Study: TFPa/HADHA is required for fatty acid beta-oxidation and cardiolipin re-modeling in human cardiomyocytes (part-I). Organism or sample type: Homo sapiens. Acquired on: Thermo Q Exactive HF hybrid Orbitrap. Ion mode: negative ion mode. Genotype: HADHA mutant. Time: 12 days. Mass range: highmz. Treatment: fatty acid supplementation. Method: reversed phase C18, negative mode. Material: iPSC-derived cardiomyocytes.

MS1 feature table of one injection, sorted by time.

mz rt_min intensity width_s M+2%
1901.4201 5.35 5.5e4 3 -
1563.1699 5.35 2.3e4 4 -
1620.1351 5.36 5.1e4 2 66
1476.0870 5.36 3.4e4 2 -
1624.1449 5.36 1.7e4 2 -
1634.1537 5.36 9.3e4 2 56
1900.9150 5.36 7.2e4 3 -
1211.7522 5.36 2.9e4 2 59
1478.1163 5.36 2.9e4 2 -
1964.4440 5.36 2.1e4 1 -
1640.1856 5.37 9.1e4 2 51
1549.1219 5.37 1.1e5 6 -
1536.1258 5.37 1.1e5 3 -
1598.1364 5.37 6.9e4 9 -
1646.1544 5.37 6.1e4 2 -
1925.9231 5.37 5.7e4 2 -
1420.9941 5.37 2.4e4 5 -
1662.1758 5.38 9.2e4 5 -
1420.4975 5.38 2.4e4 2 -
1939.4371 5.39 1.3e5 4 -
1938.9345 5.39 1.2e5 4 61
1577.9242 5.39 1.1e5 4 -
1913.9256 5.39 1.0e5 5 -
1913.4236 5.39 1.0e5 5 -
1504.1316 5.39 9.2e4 4 -
1663.1808 5.39 4.5e4 5 -
1569.1728 5.39 3.9e4 4 -
1466.0616 5.39 2.9e4 3 43
1289.0482 5.39 2.3e4 2 -
1959.9577 5.39 2.0e4 1 -
1578.5498 5.39 1.8e4 3 -
1578.4812 5.39 4.1e4 4 -
1736.1557 5.39 1.8e4 4 -
1579.9796 5.40 4.2e4 2 -
1958.9636 5.40 2.9e4 2 -
1506.1396 5.40 4.4e4 4 -
1578.8572 5.40 3.3e4 3 -
1915.4215 5.40 2.8e4 4 -
1958.4484 5.40 2.8e4 2 42
1380.9430 5.40 1.9e4 3 -
1937.9265 5.41 3.3e4 5 -
1577.0247 5.41 2.7e4 2 -
1801.2926 5.41 2.0e4 3 -
1379.9410 5.41 1.9e4 1 -
1658.7358 5.41 1.8e4 3 -
1421.5007 5.42 2.9e4 3 -
1422.0053 5.42 2.2e4 4 -
1657.6569 5.42 1.8e4 3 -
1548.1205 5.42 1.4e5 6 -
1568.1689 5.42 1.4e5 4 -
1516.0757 5.42 1.3e5 5 -
1492.0718 5.42 8.5e4 2 42
1558.0888 5.42 6.6e4 2 -
1265.8407 5.42 5.5e4 3 -
1520.0950 5.42 3.8e4 1 -
1322.0613 5.42 2.9e4 2 -
1526.8886 5.42 2.3e4 3 -
1413.0782 5.42 2.3e4 1 -
1490.0617 5.42 2.3e4 1 -
1732.7323 5.42 2.2e4 1 -
1488.1098 5.42 2.2e4 1 -
1352.9457 5.42 2.1e4 2 -
1526.3462 5.42 1.9e4 2 -
1498.1213 5.42 4.1e4 2 -
1732.2330 5.42 2.4e4 2 -
1609.1152 5.42 1.9e4 1 -
1951.4411 5.43 2.4e4 2 -
1496.1071 5.44 9.2e4 3 -
1710.1887 5.44 3.4e4 2 -
1648.1546 5.44 3.1e4 4 -
1963.4433 5.44 2.3e4 1 -
1266.8448 5.44 2.0e4 3 -
1966.4543 5.44 1.9e4 2 -
1562.1113 5.44 8.5e4 3 -
1450.0857 5.44 6.9e4 2 46
1237.8148 5.44 4.9e4 4 31
1977.9544 5.44 3.3e4 4 -
1978.4596 5.44 2.3e4 4 -
1635.1406 5.44 2.2e4 2 -
1989.9561 5.44 1.8e4 1 -
1278.0370 5.45 9.4e4 3 30
1664.1854 5.45 8.4e4 3 -
1686.1861 5.45 5.2e4 3 52
1356.0932 5.45 3.4e4 3 -
1547.1182 5.45 3.4e4 2 -
1355.0705 5.45 2.6e4 1 -
1405.9588 5.45 2.0e4 6 -
1570.1100 5.45 1.9e4 2 -
1697.1765 5.45 1.9e4 2 -
1651.1736 5.46 2.5e4 3 69
1690.2024 5.46 2.3e4 4 -
1524.1243 5.46 3.6e4 4 -
1991.4636 5.47 1.9e4 4 -
1666.2000 5.48 1.0e5 4 59
1704.2176 5.48 8.5e4 3 72
1714.2081 5.48 4.5e4 4 -
1282.0655 5.48 4.2e4 3 -
1406.1175 5.48 3.4e4 2 -
1531.0902 5.48 2.9e4 2 -
1990.9617 5.48 2.6e4 3 -
1498.0608 5.48 1.3e5 3 -
1382.1182 5.48 1.1e5 3 -
1260.0245 5.48 9.9e4 3 -
1574.1325 5.48 9.8e4 6 -
1712.2048 5.48 8.5e4 4 -
1736.2012 5.48 4.7e4 4 64
1300.0559 5.48 4.2e4 2 52
1525.1711 5.48 3.7e4 3 -
1368.1033 5.48 3.6e4 3 -
1977.4483 5.48 3.1e4 5 -
1722.1877 5.48 2.7e4 3 -
1627.1690 5.49 8.5e4 6 -
1583.1592 5.49 4.6e4 3 -
1440.0405 5.49 3.2e4 3 -
1650.1686 5.49 3.0e4 7 -
1708.2304 5.49 2.7e4 5 -
1384.1253 5.49 4.8e4 3 -
1339.0753 5.49 4.4e4 3 -
1479.9822 5.49 2.8e4 3 -
1481.1410 5.49 2.6e4 2 -
1965.9541 5.49 2.1e4 5 -
1361.9253 5.49 2.0e4 3 -
1701.1958 5.49 1.9e4 4 -
1713.2082 5.50 7.6e4 4 -
1698.1855 5.50 6.3e4 5 70
1338.0708 5.50 3.0e4 4 -
1647.1398 5.50 2.6e4 2 -
1474.0634 5.51 5.6e4 3 -
1626.1686 5.51 9.4e4 7 -
1577.2226 5.51 4.3e4 1 -
1572.2098 5.51 2.7e4 3 -
1357.1005 5.51 2.3e4 2 -
1689.2060 5.51 1.9e4 1 -
1715.2027 5.51 1.9e4 4 -
1638.2046 5.52 1.4e5 3 -
1520.1571 5.52 8.1e4 2 -
1624.1687 5.52 8.1e4 3 -
1506.1354 5.52 7.5e4 3 -
1449.1360 5.52 6.0e4 2 -
1570.1028 5.52 5.6e4 3 -
1568.1103 5.52 5.2e4 4 -
1672.1709 5.52 3.7e4 4 55
1525.0779 5.52 2.7e4 2 -
1254.8620 5.52 2.5e4 2 -
1277.8358 5.52 2.1e4 3 -
1567.1655 5.52 1.8e4 4 -
1572.1038 5.52 2.9e4 3 -
1379.9928 5.53 1.8e4 7 -
1249.8148 5.54 1.4e5 4 26
1522.1222 5.54 1.3e5 3 46
1639.2091 5.54 1.2e5 3 -
1625.1730 5.54 8.3e4 4 -
1612.1867 5.54 6.3e4 3 -
1452.1283 5.54 5.9e4 3 -
1275.8289 5.54 5.5e4 3 -
1571.1020 5.54 5.2e4 3 -
1707.2302 5.54 4.3e4 6 -
1363.0600 5.54 3.1e4 3 55
1583.1340 5.54 2.9e4 2 -
1329.9279 5.54 2.7e4 2 54
1551.0997 5.54 2.6e4 2 -
1515.0555 5.54 2.6e4 2 -
1539.1388 5.54 2.5e4 1 -
1637.1765 5.54 2.4e4 1 -
1651.1720 5.54 2.1e4 2 -
1419.0370 5.54 1.9e4 1 -
1622.1274 5.54 1.9e4 4 -
1391.0133 5.54 1.8e4 2 -
1464.1203 5.54 7.4e4 3 -
1569.1163 5.54 5.1e4 4 -
1470.0636 5.54 5.0e4 3 -
1531.1449 5.55 6.3e4 2 -
1509.0745 5.55 3.4e4 2 -
1620.1107 5.56 3.1e4 4 -
1577.1335 5.56 1.3e5 4 -
1634.1315 5.56 1.1e5 3 62
1516.0707 5.57 1.0e5 5 -
1608.1216 5.57 8.5e4 6 -
1501.0942 5.57 5.8e4 5 -
1607.0987 5.57 4.3e4 3 -
1490.0541 5.57 2.3e4 2 -
1547.1082 5.57 1.8e4 4 -
1281.8361 5.57 8.0e4 5 -
1470.1388 5.57 7.3e4 2 80
1521.0929 5.57 5.8e4 3 -
1443.0351 5.57 3.6e4 3 -
1283.8350 5.57 3.2e4 4 -
1413.0768 5.58 1.2e5 4 71
1517.0725 5.58 1.0e5 5 -
1534.3169 5.58 8.7e4 3 -
1609.1277 5.58 7.9e4 5 -
1480.0737 5.58 6.8e4 3 -
1533.8516 5.58 6.8e4 3 -
1211.7497 5.58 6.0e4 5 -
1265.8539 5.58 5.2e4 4 51
1441.0259 5.58 5.2e4 5 -
1509.0594 5.58 4.7e4 2 -
1379.9322 5.58 4.6e4 3 60
1606.0936 5.58 3.9e4 2 -
1491.0408 5.58 3.8e4 3 -
